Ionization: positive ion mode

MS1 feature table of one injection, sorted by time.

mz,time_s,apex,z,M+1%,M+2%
495.472,1006,1.6e1,-,-,-
648.630,1006,7.2e1,-,-,-
616.572,1006,5.4e1,-,-,-
579.553,1006,5.3e1,-,-,-
599.504,1006,3.8e1,-,-,-
534.500,1006,3.7e1,-,-,-
655.574,1006,2.9e1,-,-,-
691.649,1006,2.7e1,-,-,-
424.361,1006,1.8e1,-,-,-
170.097,1006,1.7e1,-,-,-
499.382,1006,1.4e1,-,-,-
663.636,1007,5.3e1,-,-,-
562.526,1007,5.3e1,-,-,-
686.658,1007,4.2e1,-,-,-
631.588,1007,4.2e1,-,-,-
629.572,1007,4.0e1,-,-,-
684.610,1007,3.6e1,-,-,-
685.618,1007,3.1e1,-,-,-
723.700,1007,2.5e1,-,-,-
739.687,1007,1.7e1,-,-,-
646.621,1007,6.8e1,-,-,-
596.607,1007,6.6e1,-,-,-
605.580,1007,5.8e1,-,-,-
593.572,1007,5.8e1,-,-,-
565.541,1007,5.0e1,-,-,-
586.532,1007,3.4e1,-,-,-
509.465,1007,2.7e1,-,-,-
480.451,1007,1.7e1,-,-,-
649.633,1008,6.6e1,-,-,-
581.573,1008,6.3e1,-,-,-
621.607,1008,5.3e1,-,-,-
686.632,1008,4.4e1,-,-,-
570.588,1008,3.2e1,-,-,-
570.459,1008,3.0e1,-,-,-
273.165,1008,1.8e1,-,-,-
423.342,1008,1.4e1,-,-,-
595.597,1008,4.6e1,-,-,-
603.562,1008,4.5e1,-,-,-
600.551,1008,4.4e1,-,-,-
544.476,1008,2.1e1,-,-,-
658.616,1009,5.6e1,-,-,-
574.530,1009,5.3e1,-,-,-
637.628,1009,5.2e1,-,-,-
733.640,1009,2.3e1,-,-,-
438.375,1009,2.1e1,-,-,-
355.286,1009,2.0e1,-,-,-
341.269,1009,1.9e1,-,-,-
549.500,1009,3.8e1,-,-,-
313.230,1009,3.3e1,-,-,-
487.373,1009,3.1e1,-,-,-
445.313,1009,2.5e1,-,-,-
555.559,1009,2.5e1,-,-,-
764.513,1009,1.8e1,-,-,-
927.236,1009,1.5e1,-,-,-
609.611,1010,5.1e1,-,-,-
699.632,1010,3.3e1,-,-,-
679.436,1010,1.6e1,-,-,-
624.628,1010,5.9e1,-,-,-
589.547,1010,3.4e1,-,-,-
556.584,1010,3.2e1,-,-,-
697.620,1010,2.7e1,-,-,-
763.500,1010,2.5e1,-,-,-
507.457,1010,2.5e1,-,-,-
727.672,1010,2.4e1,-,-,-
542.564,1010,2.4e1,-,-,-
102.093,1010,1.8e1,-,-,-
500.518,1010,1.3e1,-,-,-
702.681,1011,4.5e1,-,-,-
528.429,1011,2.1e1,-,-,-
538.162,1011,1.9e1,-,-,-
527.422,1011,1.3e1,-,-,-
576.546,1011,7.0e1,-,-,-
406.331,1011,5.8e1,1,32,-
522.484,1011,5.2e1,-,-,-
567.557,1011,5.1e1,-,-,-
683.624,1011,3.3e1,-,-,-
519.447,1011,2.8e1,-,-,-
541.548,1011,2.5e1,-,-,-
602.561,1012,5.6e1,-,-,-
645.599,1012,5.0e1,-,-,-
615.550,1012,4.5e1,-,-,-
146.980,1012,3.2e1,-,-,-
751.533,1012,2.6e1,-,-,-
513.412,1012,1.5e1,-,-,-
610.612,1012,6.9e1,-,-,-
662.636,1012,6.6e1,-,-,-
646.610,1012,6.4e1,-,-,-
579.555,1012,5.5e1,-,-,-
577.385,1012,1.6e1,-,-,-
630.589,1013,5.5e1,-,-,-
692.679,1013,5.3e1,-,-,-
670.622,1013,4.0e1,-,-,-
523.489,1013,3.8e1,-,-,-
535.498,1013,3.7e1,-,-,-
443.334,1013,3.2e1,-,-,-
505.451,1013,2.0e1,-,-,-
773.749,1013,1.6e1,-,-,-
621.598,1013,6.1e1,-,-,-
688.653,1013,5.5e1,-,-,-
672.618,1013,5.3e1,-,-,-
